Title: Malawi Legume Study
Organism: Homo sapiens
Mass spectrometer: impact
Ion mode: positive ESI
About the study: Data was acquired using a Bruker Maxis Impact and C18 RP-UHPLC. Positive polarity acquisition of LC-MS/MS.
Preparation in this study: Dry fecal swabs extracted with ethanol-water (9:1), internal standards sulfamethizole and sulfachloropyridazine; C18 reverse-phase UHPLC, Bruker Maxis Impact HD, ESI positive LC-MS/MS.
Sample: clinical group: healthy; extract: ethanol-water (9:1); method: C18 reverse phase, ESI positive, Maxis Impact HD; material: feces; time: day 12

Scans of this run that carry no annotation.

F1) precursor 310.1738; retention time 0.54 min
strong (>30%): 213.1220 310.1724
medium (5-30%): 116.0703 126.0530 195.1084 214.1241
weak (<5%): 84.0444 98.0580 166.0998 188.0219 196.1150 247.9275 265.9368 308.1514

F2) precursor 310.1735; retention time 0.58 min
strong (>30%): 213.1218 310.1717
medium (5-30%): 116.0722 126.0533 144.0638 167.1194 169.1288 195.1113 197.1271 214.1208 215.1297
weak (<5%): 128.0600 176.1139 288.9369

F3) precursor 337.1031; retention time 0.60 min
strong (>30%): 337.1024
medium (5-30%): 96.0840 113.1340 129.1017 155.0829 223.1326 231.0832 250.0776 256.0880 278.0945 281.1439 288.0829 309.8147 335.1675

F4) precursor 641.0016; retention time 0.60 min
strong (>30%): 602.0208 641.0038
medium (5-30%): 326.9594 334.9458 445.1235 462.7533 513.6786 540.0071 542.0023 564.1026 575.9651 582.0226 603.0175 622.0083

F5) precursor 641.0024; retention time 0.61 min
strong (>30%): 602.0260 641.0023
medium (5-30%): 289.9407 408.0847 416.0974 455.9822 467.9595 564.8281 566.9490 582.0157 594.7253 601.9379 615.8561 617.9645

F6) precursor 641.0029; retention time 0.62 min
strong (>30%): 602.0207 641.0056
medium (5-30%): 167.9993 309.9691 353.0109 401.0186 411.8933 436.2411 466.1017 518.0173 582.0068 603.0093 604.0195 617.9638

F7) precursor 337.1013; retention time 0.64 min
strong (>30%): 337.1017
medium (5-30%): 116.0691 135.0919 138.0445 166.0931 176.1063 178.1231 197.0209 211.0282 231.0459 268.9743 281.1560 300.1603 317.0096

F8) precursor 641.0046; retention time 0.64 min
strong (>30%): 602.0223 640.9981
medium (5-30%): 169.0033 228.9061 288.1927 290.9266 401.9322 519.9990 539.9999 541.9983 582.0231 591.7079 599.1553 603.0428

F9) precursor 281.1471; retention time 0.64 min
strong (>30%): 136.0746 279.1367 281.1491
medium (5-30%): 111.0600 113.0928 114.0525 115.0655 116.0688 119.0506 136.0282 182.0812 215.0835 232.0571 271.2267

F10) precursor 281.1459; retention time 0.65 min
strong (>30%): 136.0749 281.1439
medium (5-30%): 116.0747 117.0703 118.0642 119.0494 121.0637 137.0784 176.0645 182.0598 235.1227 235.1456 246.0479 264.1207

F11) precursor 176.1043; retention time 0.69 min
strong (>30%): 176.1058
medium (5-30%): 114.9737 118.0854 120.0816 130.0665 130.9696 132.0382 132.0919 146.9823 148.0952 150.0160 157.9953 158.2023 168.9627

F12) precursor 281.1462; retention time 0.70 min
strong (>30%): 136.0739 281.1429
medium (5-30%): 116.0704 118.0809 119.0510 133.0221 137.0770 165.0515 180.9121 182.1035 216.1044 222.1055 235.1441 279.1317

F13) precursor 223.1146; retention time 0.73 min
strong (>30%): 176.1046
medium (5-30%): 119.0711 120.0823 158.0955 177.1093 223.1131
weak (<5%): 117.0668 121.0844 177.0812

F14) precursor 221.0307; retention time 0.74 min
strong (>30%): 158.0957 176.1050
medium (5-30%): 117.0571 119.0722 177.1091
weak (<5%): 84.9628 95.0126 115.0527 116.0704 130.0679 172.1199 174.0730 175.0508

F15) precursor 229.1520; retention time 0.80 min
strong (>30%): 86.0976 116.0709 229.1516
medium (5-30%): 181.9484 182.9984 186.9560
weak (<5%): 84.9663 117.0552 130.0815 173.0097 187.0145 193.1283 204.9680 217.9642

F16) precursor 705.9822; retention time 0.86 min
strong (>30%): 644.0092 705.9818
medium (5-30%): 333.9538 425.0224 506.9064 590.8309 602.0242 622.0184 623.0308 643.9315 644.9892 646.0209 685.9825
weak (<5%): 423.9344

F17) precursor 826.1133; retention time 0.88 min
strong (>30%): 622.0250
medium (5-30%): 188.0671 203.0512 205.0961 415.9743 450.2207 458.1742 467.5288 495.4420 590.1903 620.1696 623.0336 644.0148 729.5746

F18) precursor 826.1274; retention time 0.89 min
strong (>30%): 188.0675 205.0956 622.0304
medium (5-30%): 146.0616 455.9529 558.0233 623.0344 644.0076
weak (<5%): 307.9440 391.9740 413.9875 603.0439 622.9620 705.9969

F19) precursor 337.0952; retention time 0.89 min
strong (>30%): 87.0654 124.9914 169.0481 175.0336 188.0701 192.1106 241.0403 257.0320 279.0952 281.1450 312.9253 316.0388 319.1653 335.0607

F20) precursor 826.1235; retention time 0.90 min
strong (>30%): 622.0316
medium (5-30%): 146.0605 188.0686 205.0941 540.0059 623.0350 643.9974
weak (<5%): 203.0506 206.0978 290.9289 477.9877 624.0347

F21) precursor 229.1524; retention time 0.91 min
strong (>30%): 86.0978 116.0709 229.1523
medium (5-30%): 82.1129 87.1000 117.0754
weak (<5%): 81.0724 139.0869 182.0843 186.9542 196.1332 204.9675 211.9604 212.9398

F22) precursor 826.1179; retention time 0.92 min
strong (>30%): 622.0277
medium (5-30%): 146.0587 188.0689 205.0970 206.1032 477.9873 540.0030 623.0363
weak (<5%): 189.0710 393.9721 558.0157 644.0177

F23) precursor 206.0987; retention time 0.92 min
strong (>30%): 146.0589 188.0687
medium (5-30%): 118.0653 132.0790 143.0720 144.0791 159.0890 189.0703
weak (<5%): 142.0644 147.0632

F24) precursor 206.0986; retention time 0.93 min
strong (>30%): 188.0685
medium (5-30%): 118.0651 144.0799 146.0586 159.0899 189.0718
weak (<5%): 132.0804 143.0728

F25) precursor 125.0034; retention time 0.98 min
strong (>30%): 84.9614
medium (5-30%): 102.9715

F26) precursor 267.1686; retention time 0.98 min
strong (>30%): 137.0588 250.1414 267.1666
medium (5-30%): 91.0578 122.9995 179.0685 193.0179 205.0339 211.0247 227.0295 235.0731 249.1147 251.1432 257.0255

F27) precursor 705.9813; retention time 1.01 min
strong (>30%): 644.0119 705.9844
medium (5-30%): 244.9208 377.0357 439.1375 447.1700 518.0067 560.7117 582.0060 601.9687 602.0327 622.0242 645.0219 678.4830

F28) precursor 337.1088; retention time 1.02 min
strong (>30%): 114.0569 120.0754 140.0702 155.0599 160.0969 183.0148 188.0727 191.1149 201.0001 202.0060 269.0691 272.1479 313.2079 335.2037

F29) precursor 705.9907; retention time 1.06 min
strong (>30%): 602.0169 644.0090 705.9871
medium (5-30%): 329.9523 334.9357 529.9959 538.0097 585.3393 603.0267 622.0195 641.0086 645.0162 685.9580 686.9698

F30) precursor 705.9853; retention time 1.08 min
strong (>30%): 644.0145 705.9896
medium (5-30%): 229.9180 267.8920 346.9991 525.1750 538.3740 548.1557 582.0299 602.0179 622.0351 643.9277 645.0121 702.8117

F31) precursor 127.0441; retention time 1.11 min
strong (>30%): 84.9608
medium (5-30%): 82.0631 100.0761 102.9724 103.0308 117.0130

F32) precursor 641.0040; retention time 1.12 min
strong (>30%): 602.0179 641.0120
medium (5-30%): 215.9467 269.9350 435.9750 455.9984 459.9805 518.0012 542.0034 548.1875 582.0168 597.9591 601.9703 603.0287

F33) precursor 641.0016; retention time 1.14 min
strong (>30%): 602.0170 641.0005
medium (5-30%): 352.9451 518.0011 521.9940 562.0056 582.0085 622.0161
weak (<5%): 186.9592 328.6985 331.9786 409.0341 520.0035 540.0089

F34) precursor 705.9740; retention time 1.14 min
strong (>30%): 644.0116 705.9800
medium (5-30%): 89.1110 254.9238 602.0159 622.0245 643.8768 645.0176
weak (<5%): 300.9246 307.0104 393.9663 509.0333 657.9833 677.9900

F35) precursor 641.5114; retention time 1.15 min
strong (>30%): 602.0225 641.5082
medium (5-30%): 266.9240 360.8249 391.9765 415.9998 458.4765 474.9662 507.1144 538.0012 542.0141 582.0137 603.0505 622.0225

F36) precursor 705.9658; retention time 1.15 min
strong (>30%): 602.0186 644.0129 645.0123
medium (5-30%): 87.0542 138.0602 289.9447 309.9308 313.9143 418.0519 518.0098 527.9725 621.9895 622.0289 623.0298

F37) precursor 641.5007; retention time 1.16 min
strong (>30%): 540.0002 601.9774 602.0221 641.5043
medium (5-30%): 229.9138 245.9097 317.9997 386.8340 422.5083 430.5251 439.9822 520.0076 582.0303 617.9854

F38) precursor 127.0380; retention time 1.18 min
strong (>30%): 84.9608 102.9710 127.0374
medium (5-30%): 99.0455 103.9756 108.0457
weak (<5%): 84.0473 84.9394

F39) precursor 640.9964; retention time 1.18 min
strong (>30%): 602.0237 641.0048
medium (5-30%): 147.9563 163.0005 243.9404 312.9533 331.9676 357.1204 431.9648 455.9910 457.9692 526.5558 537.9446 637.9595

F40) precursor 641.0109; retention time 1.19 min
strong (>30%): 641.0060
medium (5-30%): 582.0103 602.0213 603.0285
weak (<5%): 193.1079 201.0203 254.9201 267.9386 519.0612 535.9307 588.9669 599.8783 608.4353 622.4680

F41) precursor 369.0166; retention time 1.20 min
strong (>30%): 120.9806 165.9083 179.1801 181.0802 186.0027 186.0866 189.0136 203.1824 247.9304 306.9989 315.1279 328.0048 331.9505 351.1492

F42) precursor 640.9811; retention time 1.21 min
strong (>30%): 540.0060 602.0266
medium (5-30%): 185.9471 204.9751 248.9170 371.9745 393.9786 455.9811 508.4385 518.0001 530.9724 582.0157 617.9653 637.9761

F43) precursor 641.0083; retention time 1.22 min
strong (>30%): 602.0248 641.0037
medium (5-30%): 229.1095 308.9903 435.9744 517.9976 519.0071 562.0041 582.0139 601.9623 602.9678 604.0181 617.9590 622.0192

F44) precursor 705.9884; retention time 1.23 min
strong (>30%): 644.0106 705.9830
medium (5-30%): 229.9203 232.9189 311.9476 333.9454 514.4944 561.9966 602.0286 622.0306 634.8827 645.0151 652.8701 677.9669

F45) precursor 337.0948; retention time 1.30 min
strong (>30%): 148.0597 198.8577 208.0289 208.0953 220.1045 252.0781 281.1452 286.9604 292.9594 307.9312 308.1640 329.1715 332.2188 334.9994

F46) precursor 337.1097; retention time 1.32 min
strong (>30%): 158.9989 188.0708 219.1084 220.0214 331.2154
medium (5-30%): 82.0286 112.0290 181.0169 195.0051 263.2250 279.9214 311.0040 314.9270 327.0452

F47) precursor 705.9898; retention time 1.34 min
strong (>30%): 644.0112 705.9845
medium (5-30%): 311.9447 602.0275 622.0348 644.0951 645.0247
weak (<5%): 90.0947 186.0715 245.9473 324.9766 453.4140 469.9518 524.0133

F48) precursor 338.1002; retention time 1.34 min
strong (>30%): 107.0455 122.9741 140.0094 156.0723 181.1230 204.8945 217.1272 260.9315 278.9502 295.0201 297.0419 312.9367 321.2027 336.1829

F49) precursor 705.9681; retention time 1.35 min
strong (>30%): 644.0094
medium (5-30%): 415.9720 448.9778 455.9967 541.1085 571.0355 582.0191 602.0304 603.0290 622.0169 641.0028 643.9097 645.0135 704.0108

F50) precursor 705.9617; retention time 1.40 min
strong (>30%): 644.0106
medium (5-30%): 205.0210 243.9405 261.9228 336.0820 582.0239 582.0560 602.0273 622.0406 623.0369 637.9560 643.9401 645.0365 646.0008

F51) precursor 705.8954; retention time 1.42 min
strong (>30%): 602.0211 644.0108
medium (5-30%): 201.9606 289.9546 344.8649 455.9849 546.7180 556.9426 582.0106 596.0208 603.0004 622.0303 645.0171 685.9794

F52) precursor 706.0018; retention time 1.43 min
strong (>30%): 644.0152
medium (5-30%): 163.0578 287.9415 309.9437 394.9799 433.0487 521.9808 562.0430 581.9926 601.9784 602.0175 622.0334 625.9509 685.9709

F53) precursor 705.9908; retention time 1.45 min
strong (>30%): 644.0083 705.9869
medium (5-30%): 228.9623 246.0120 355.0590 393.9669 450.7115 577.8382 602.0218 622.0229 623.0259 640.9961 646.0125 685.9569

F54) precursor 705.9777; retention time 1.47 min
strong (>30%): 644.0108 705.9822
medium (5-30%): 311.9493 437.4697 520.0013 577.9615 602.0190 622.0165 643.9467 645.0102
weak (<5%): 311.1321 470.9663 604.0296 617.9749

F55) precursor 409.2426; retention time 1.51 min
strong (>30%): 215.1366 312.1897 409.2419
medium (5-30%): 126.0567 195.1143 216.1398
weak (<5%): 98.0620 151.1209 167.1143 173.0123 213.1221 312.3045 313.1976 344.7924

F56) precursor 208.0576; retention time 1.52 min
strong (>30%): 162.0542
medium (5-30%): 116.0486 136.0759 163.0573 190.0480 208.0603
weak (<5%): 84.9623 148.0359 171.0235 191.0578 194.0590 204.9732

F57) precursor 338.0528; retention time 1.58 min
strong (>30%): 85.1027 99.9868 130.0673 131.0648 136.9393 144.0631 221.0208 236.0201 254.0320 282.9695 288.0786 289.9403 301.2021 308.8752

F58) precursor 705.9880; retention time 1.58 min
strong (>30%): 644.0142 705.9867
medium (5-30%): 88.0780 88.1126 289.9742 307.0349 468.9429 471.0749 602.0246 602.0623 622.0264 641.4985 645.0115 667.4554

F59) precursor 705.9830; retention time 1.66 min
strong (>30%): 644.0120 705.9791
medium (5-30%): 88.1080 296.1062 406.0180 568.1374 582.0145 602.0297 605.5170 622.0106 641.0082 642.8266 645.0131 646.0248

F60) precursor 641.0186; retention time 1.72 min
strong (>30%): 602.0196
medium (5-30%): 168.0700 289.0062 308.1787 320.9813 327.1478 393.9707 394.3125 416.0105 454.8533 511.9058 520.0170 540.0016 542.0053
